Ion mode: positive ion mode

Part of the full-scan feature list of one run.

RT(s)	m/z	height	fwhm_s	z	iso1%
618	479.302	2.1e1	4	-	-
618	735.268	1.9e1	5	-	-
618	369.153	1.7e1	6	-	-
619	1370.746	8.2e1	4	-	-
619	1042.494	7.6e1	3	2	87
619	243.206	7.4e1	3	1	21
619	1045.006	5.7e1	4	-	-
619	1406.647	5.6e1	2	1	93
619	569.229	5.1e1	3	-	-
619	715.316	5.0e1	7	-	-
619	733.276	5.0e1	4	-	-
619	615.284	4.1e1	4	-	-
619	1381.181	3.0e1	2	2	137
619	673.294	3.0e1	3	-	-
619	1383.186	2.3e1	2	-	-
619	573.237	2.1e1	5	-	-
619	1336.739	2.0e1	4	-	-
619	1375.717	5.9e1	3	-	-
619	703.806	2.4e1	4	-	-
619	297.235	2.4e1	4	-	-
619	703.324	2.3e1	4	-	-
619	420.325	2.2e1	6	-	-
619	1069.937	2.0e1	5	-	-
620	1210.390	2.0e1	7	-	-
620	130.969	2.6e1	4	-	-
621	716.316	2.4e1	4	-	-
621	661.373	3.1e1	5	-	-
621	728.279	2.6e1	5	-	-
622	355.268	3.2e1	4	-	-
622	141.958	4.1e1	4	-	-
622	715.329	2.4e1	3	-	-
623	381.259	7.4e1	4	-	-
623	376.308	4.1e1	3	-	-
623	341.273	3.2e1	7	-	-
623	569.232	2.9e1	4	1	41
623	151.098	2.7e1	4	-	-
624	448.362	4.0e1	6	-	-
624	1209.635	1.9e1	5	-	-
624	420.331	4.1e1	3	-	-
625	1032.510	4.3e1	8	1	64
625	434.345	3.5e1	13	-	-
625	139.987	3.1e1	7	-	-
625	158.961	8.2e1	24	-	-
626	100.507	2.6e1	14	-	-
627	111.983	2.0e1	11	-	-
627	1210.121	2.0e1	7	-	-
628	617.224	2.6e1	4	-	-
628	522.271	2.7e1	4	-	-
629	452.232	5.9e1	6	-	-
629	448.353	3.2e1	3	-	-
629	425.281	2.0e1	4	-	-
629	181.122	5.3e1	4	-	-
629	240.101	2.5e1	6	-	-
631	158.001	2.3e1	14	-	-
631	111.519	2.2e1	11	-	-
631	184.982	2.6e1	3	-	-
632	112.016	6.7e1	85	-	-
632	115.968	2.0e1	6	-	-
632	186.959	3.3e1	10	-	-
632	130.968	3.0e1	15	-	-
632	480.300	2.2e1	6	-	-
633	141.962	4.4e1	3	-	-
634	426.257	2.1e1	3	-	-
634	1375.697	8.7e1	4	1	61
634	1370.745	6.4e1	4	-	-
634	702.348	5.1e1	3	-	-
634	569.226	4.2e1	8	-	-
634	1045.512	3.5e1	4	-	-
634	728.275	2.8e1	3	-	-
634	703.329	2.8e1	4	-	-
634	286.120	2.8e1	7	-	-
634	285.122	2.5e1	4	-	-
634	730.779	2.4e1	3	-	-
634	731.770	2.0e1	3	-	-
634	1383.203	2.0e1	3	-	-
634	365.639	2.0e1	4	-	-
634	1068.965	1.8e1	3	-	-
634	287.119	1.6e1	4	-	-
635	243.209	6.9e1	4	-	-
635	715.321	6.2e1	6	-	-
635	1353.722	6.1e1	4	1	73
635	1407.626	6.0e1	4	-	-
635	366.147	5.0e1	7	2	45
635	1377.718	4.2e1	3	-	-
635	678.367	3.7e1	4	-	-
635	1048.519	2.1e1	7	-	-
635	286.613	1.7e1	3	-	-
635	368.139	6.8e1	5	2	51
635	733.281	5.7e1	6	-	-
635	1406.649	3.4e1	4	-	-
635	633.263	3.1e1	5	-	-
635	263.240	2.0e1	6	-	-
635	692.302	2.0e1	3	-	-
636	279.235	2.1e1	4	-	-
636	293.211	8.4e1	3	-	-
637	336.264	6.0e1	7	-	-
637	468.304	5.7e1	5	-	-
637	577.272	7.6e1	4	1	21
637	704.319	7.1e1	4	-	-
637	141.958	4.2e1	6	-	-
638	595.284	8.0e1	5	-	-
639	1044.516	1.7e1	3	-	-
639	368.144	5.2e1	3	-	-
639	1153.642	3.5e1	3	-	-
640	735.276	2.1e1	4	-	-
640	128.954	2.8e1	6	-	-
641	143.957	1.8e1	10	-	-
641	275.201	3.2e1	4	-	-
641	110.015	3.0e1	8	-	-
642	452.238	4.0e1	9	-	-
642	412.207	3.4e1	6	-	-
642	186.953	2.9e1	7	-	-
643	492.266	8.1e1	7	-	-
643	540.299	3.3e1	4	-	-
643	141.963	4.4e1	5	-	-
643	450.220	1.9e1	7	-	-
643	182.975	1.8e1	4	-	-
643	520.748	1.6e1	3	-	-
645	111.983	1.6e1	4	-	-
646	130.966	3.7e1	9	-	-
646	110.018	3.2e1	19	-	-
647	617.232	2.1e1	3	-	-
648	128.951	3.3e1	25	-	-
649	141.963	5.3e1	8	-	-
649	113.964	4.5e1	21	-	-
650	139.987	2.7e1	4	-	-
651	112.517	1.7e1	23	-	-
652	130.006	2.2e1	3	-	-
653	139.990	3.9e1	12	-	-
654	128.955	3.6e1	5	-	-
655	143.960	2.4e1	6	-	-
655	115.963	2.6e1	16	-	-
656	158.961	7.8e1	41	-	-
657	128.952	3.4e1	4	-	-
658	553.430	2.9e1	2	-	-
658	351.146	2.6e1	9	-	-
659	333.132	3.3e1	4	-	-
659	110.016	3.2e1	10	-	-
659	259.206	2.4e1	4	-	-
659	1017.533	2.1e1	15	-	-
660	595.276	4.4e1	6	1	44
660	1016.523	4.4e1	13	-	-
660	184.987	3.4e1	12	-	-
662	139.988	2.9e1	4	-	-
663	331.126	2.0e1	5	-	-
664	113.963	5.1e1	9	-	-
664	696.402	3.3e1	4	-	-
664	186.959	2.6e1	3	-	-
664	112.515	1.6e1	7	-	-
664	732.297	2.1e1	2	1	71
666	620.266	1.6e1	3	-	-
667	558.158	9.0e1	8	-	-
667	467.117	3.2e1	8	-	-
667	991.464	2.8e1	3	-	-
667	158.004	2.1e1	4	-	-
667	550.304	2.1e1	5	-	-
667	280.091	1.9e1	5	-	-
668	561.167	6.1e1	7	1	43
668	1063.409	3.6e1	5	-	-
668	302.975	2.3e1	2	-	-
668	533.208	2.7e1	7	-	-
669	992.486	1.8e1	4	-	-
669	563.162	2.6e1	6	-	-
669	982.007	2.3e1	3	-	-
670	111.519	2.9e1	35	-	-
670	559.165	6.5e1	8	1	50
670	421.166	1.7e1	5	-	-
670	111.981	1.6e1	5	-	-
671	128.953	3.0e1	12	-	-
671	184.984	2.4e1	5	-	-
671	186.961	2.3e1	3	-	-
672	291.192	4.3e1	4	-	-
672	494.320	4.2e1	5	-	-
672	471.150	3.3e1	7	-	-
672	186.961	2.3e1	3	-	-
672	955.573	6.6e1	2	-	-
672	956.562	3.6e1	3	-	-
672	500.259	3.6e1	4	-	-
672	534.203	2.6e1	5	-	-
672	392.183	2.5e1	3	-	-
673	143.957	2.0e1	4	-	-
674	1014.777	3.0e1	5	-	-
674	115.967	2.2e1	5	-	-
674	1357.744	1.7e1	5	1	106
674	1358.371	1.7e1	4	-	-
675	542.319	8.7e1	4	-	-
675	997.612	8.6e1	5	1	54
675	158.964	5.5e1	6	-	-
675	619.250	5.4e1	5	1	51
675	1352.724	4.1e1	5	-	-
675	1353.049	3.1e1	6	-	-
675	548.291	5.7e1	4	-	-
675	240.101	5.4e1	5	-	-
675	287.629	3.8e1	7	-	-
675	526.279	2.3e1	4	-	-
675	622.246	1.7e1	6	-	-
676	1015.035	2.9e1	7	-	-
676	128.950	2.3e1	8	-	-
676	334.158	1.9e1	3	-	-
676	337.163	1.8e1	5	-	-
